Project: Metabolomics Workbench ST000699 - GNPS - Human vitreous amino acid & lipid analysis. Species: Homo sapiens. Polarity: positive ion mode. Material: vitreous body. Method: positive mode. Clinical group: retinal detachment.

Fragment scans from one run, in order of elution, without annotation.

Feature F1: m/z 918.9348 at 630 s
mz,intensity
612.8859,9
613.8923,100
614.8977,14

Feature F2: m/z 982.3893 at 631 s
mz,intensity
88.1140,17
89.0743,1
922.3100,20
923.2623,1
923.2976,12
923.3185,13
923.3484,1
924.3156,30
964.7214,6
965.7464,2
982.3816,100

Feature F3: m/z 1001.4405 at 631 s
mz,intensity
100.1136,1
102.1289,20
103.1372,1
611.8692,1
612.8750,1
916.2612,2
919.2817,14
957.2629,1
1001.4373,100

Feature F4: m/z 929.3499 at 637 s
mz,intensity
608.8547,5
609.8611,6
610.8647,6
610.8967,2
611.8769,5
612.8787,3
613.8888,2
624.8882,13
625.8928,15
626.2056,2
626.8945,14
627.9074,9
628.9086,4
629.9372,2
831.5396,2
832.5376,2
864.6045,3
929.3454,100

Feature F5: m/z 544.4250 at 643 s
mz,intensity
127.1116,4
155.1431,10
327.2544,9
355.2849,100
383.3154,67

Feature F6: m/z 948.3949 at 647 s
mz,intensity
611.8758,16
612.8815,4
612.8939,1
613.8840,1
642.9198,3
643.9147,8
643.9362,16
643.9574,1
644.9333,22
644.9698,4
645.9257,2
645.9447,5
888.4321,3
888.5331,2
931.6134,1
948.3929,100

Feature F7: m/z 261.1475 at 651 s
mz,intensity
97.9917,5
98.9761,100
99.9796,21
116.9860,5
140.0008,29
141.0076,13
142.0350,21
157.0258,9
158.9952,23
159.0312,15
159.9996,19
160.0361,20
177.0049,11
178.0110,5
178.0492,8
201.0252,8
201.0674,17
226.1729,5

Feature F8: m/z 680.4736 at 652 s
mz,intensity
439.2036,4
495.2617,22
551.3243,25
565.5167,3
607.3870,41
663.4535,100
680.4838,13

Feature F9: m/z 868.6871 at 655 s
mz,intensity
579.5342,38
580.5374,100
581.5399,89

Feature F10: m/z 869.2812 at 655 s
mz,intensity
579.5329,25
580.5373,89
581.5400,100

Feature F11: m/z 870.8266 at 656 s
mz,intensity
579.5295,4
580.5355,20
581.5400,48
582.5429,59
583.5446,37
870.8274,100

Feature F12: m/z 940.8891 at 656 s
mz,intensity
88.1133,11
89.1161,5
92.0761,1
579.4995,1
579.5369,14
580.5413,4
581.5364,10
582.5418,3
607.5617,5
643.4489,2
869.8234,1
871.7540,6
872.7578,6
872.7852,9
880.8221,1
881.8077,1
896.8077,2
940.9026,100
